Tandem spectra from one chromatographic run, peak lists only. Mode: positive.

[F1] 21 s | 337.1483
strong (>30%): 337.147
medium (5-30%): 163.069
weak (<5%): 151.093 174.104 175.075 178.068 192.983 199.076 216.024 220.099 226.004 233.059 233.086 253.078 256.045 257.056 291.035 294.130 315.926 326.943 335.068 335.196

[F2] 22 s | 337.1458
strong (>30%): 337.146
medium (5-30%): 233.074
weak (<5%): 125.020 132.096 170.995 199.053 235.021 236.014 238.050 244.045 247.038 251.019 269.045 275.010 275.053 291.036 292.908 300.071 303.061 315.020 318.913 322.146

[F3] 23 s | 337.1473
strong (>30%): 337.148
medium (5-30%): 258.056 309.979
weak (<5%): 163.025 173.005 192.069 192.980 212.036 215.069 225.029 239.074 250.046 259.012 270.044 271.989 272.063 288.091 292.903 308.901 314.139 319.103 335.036

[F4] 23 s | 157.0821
strong (>30%): 157.082
medium (5-30%): 78.993 97.059 99.003 106.992 110.070 128.949 135.038 138.967 147.032 155.018
weak (<5%): 140.949

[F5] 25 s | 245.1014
strong (>30%): 245.098
medium (5-30%): 90.944 144.978 147.967 162.062 180.016 187.936 219.948 229.114
weak (<5%): 85.023 175.974 191.909 200.997 204.056 218.947 222.918 224.941 238.984

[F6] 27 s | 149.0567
strong (>30%): 149.058
medium (5-30%): 84.039 105.031 105.957 109.017 138.022
weak (<5%): 109.955 122.017

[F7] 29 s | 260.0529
strong (>30%): 155.001 163.984 165.052 173.006 191.019 197.014 197.979 201.007 211.939 221.077 229.075 235.955 241.110

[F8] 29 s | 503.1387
strong (>30%): 503.141
medium (5-30%): 105.034 157.007 341.087 372.988 373.090 389.013 416.342 418.087
weak (<5%): 243.068 307.031 330.945 333.094 342.096 386.017 399.052 404.885 405.032 405.844 429.003 448.762 483.043

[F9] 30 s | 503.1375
strong (>30%): 341.086 503.131
medium (5-30%): 85.026 173.088 178.018 189.072 191.028 256.030 265.035 287.020 329.080 334.985 338.075 342.100 352.075 383.051 386.105 413.090 414.087
weak (<5%): 127.035 269.031 463.047

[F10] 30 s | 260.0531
strong (>30%): 99.042 152.064 173.012 185.992 187.021 190.006 190.978 191.026 192.066 199.096 202.187 217.996 219.934 219.954 235.992 236.999 237.979 240.088 244.994 258.202 260.053

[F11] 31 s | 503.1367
strong (>30%): 503.136
medium (5-30%): 341.095 355.045
weak (<5%): 158.966 165.031 171.029 178.021 187.909 229.080 257.081 257.102 291.080 317.932 323.076 324.969 325.088 337.092 342.131 358.871 358.945 378.045 385.064

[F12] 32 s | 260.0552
strong (>30%): 85.023 90.943 127.037 141.015 143.028 145.046 146.974 173.010 179.029 183.028 191.020 192.895 195.057 199.095 203.089 217.978 227.003 235.974 249.066 260.052

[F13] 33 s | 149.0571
strong (>30%): 149.057
medium (5-30%): 105.031 106.032 119.016 125.021
weak (<5%): 105.964 131.001

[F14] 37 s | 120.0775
strong (>30%): 120.078
medium (5-30%): 96.991 103.048 117.016
weak (<5%): 78.974

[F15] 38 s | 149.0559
strong (>30%): 149.057
medium (5-30%): 99.006 102.967 105.029 109.067 128.943 130.011 135.050
weak (<5%): 105.014

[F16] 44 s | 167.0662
strong (>30%): 167.067
medium (5-30%): 84.951 125.033 125.981 136.005 163.017 164.970
weak (<5%): 102.966

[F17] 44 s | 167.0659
strong (>30%): 167.066
medium (5-30%): 84.955 120.074 125.980 126.066 127.083 144.994 153.068 162.008 164.034

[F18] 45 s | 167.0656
strong (>30%): 167.067
medium (5-30%): 84.957 105.021 121.108 125.982 142.956 143.993 163.033 164.981
weak (<5%): 92.057

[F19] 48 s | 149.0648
strong (>30%): 105.029 134.041
medium (5-30%): 80.986 97.056 105.955 132.004

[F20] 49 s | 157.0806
strong (>30%): 157.083
medium (5-30%): 99.045 101.022 102.032 106.990 111.004 125.006 126.953 133.977 134.038 139.068 145.034 153.958

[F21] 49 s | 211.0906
strong (>30%): 105.029 149.058
medium (5-30%): 100.957 105.002 149.001 149.034 150.059 151.047 152.101 163.026 172.982 175.072 175.108 176.138 192.060 193.029 193.117 194.044 195.025

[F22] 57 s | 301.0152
strong (>30%): 186.091 221.056
medium (5-30%): 185.081 187.092 219.042 222.064 223.055 270.013 295.982
weak (<5%): 131.972 149.989 157.082 161.994 181.047 215.024 217.053 218.986 230.865 250.924 258.018 264.182 276.922

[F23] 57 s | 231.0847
strong (>30%): 81.063 105.028 128.957 137.055 145.080 146.973 154.991 187.027 191.939 195.058 201.867 205.040 209.010 209.065 215.082 221.009 231.088

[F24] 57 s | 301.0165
strong (>30%): 221.058
medium (5-30%): 185.081 186.091 204.031 222.064 223.054 301.016

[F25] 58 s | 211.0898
strong (>30%): 149.056
medium (5-30%): 85.100 102.965 105.028 105.931 111.061 115.997 123.043 125.094 126.055 150.066 164.069 192.880 200.002 205.040

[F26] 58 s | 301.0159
strong (>30%): 221.058
medium (5-30%): 185.079 186.092 219.041 222.063 223.055 301.013
weak (<5%): 164.078 185.105 187.089 204.037 241.188 281.015

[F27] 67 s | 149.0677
strong (>30%): 105.012 105.030 105.043 107.935 108.031 112.044 117.035 121.017 126.944 135.048
medium (5-30%): 84.953

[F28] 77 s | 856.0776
strong (>30%): 233.076 235.059
medium (5-30%): 207.070 234.077 236.064 239.078 291.090 401.099 464.948 528.426 644.010 645.016 671.682 831.701
weak (<5%): 235.124 523.761 568.215 635.014 685.772 691.123 691.967 800.757

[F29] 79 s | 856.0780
strong (>30%): 233.079 235.059 644.011
medium (5-30%): 166.052 234.078 236.066 237.074 458.910 485.205 591.409 596.939 623.046 626.376 644.095 644.682 645.011 645.068 649.831 665.721 706.377 727.869 745.951

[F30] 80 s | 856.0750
strong (>30%): 233.079 235.063 644.014
medium (5-30%): 193.040 234.060 234.083 236.060 237.100 253.063 440.897 443.991 497.888 631.878 643.839 645.008 647.368 674.142 677.545 701.943 708.238 708.932 769.114

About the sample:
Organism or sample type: Homo sapiens
Mass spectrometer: maXis
Run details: clinical group: healthy; material: skin
Data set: DrugMetabolism
Repository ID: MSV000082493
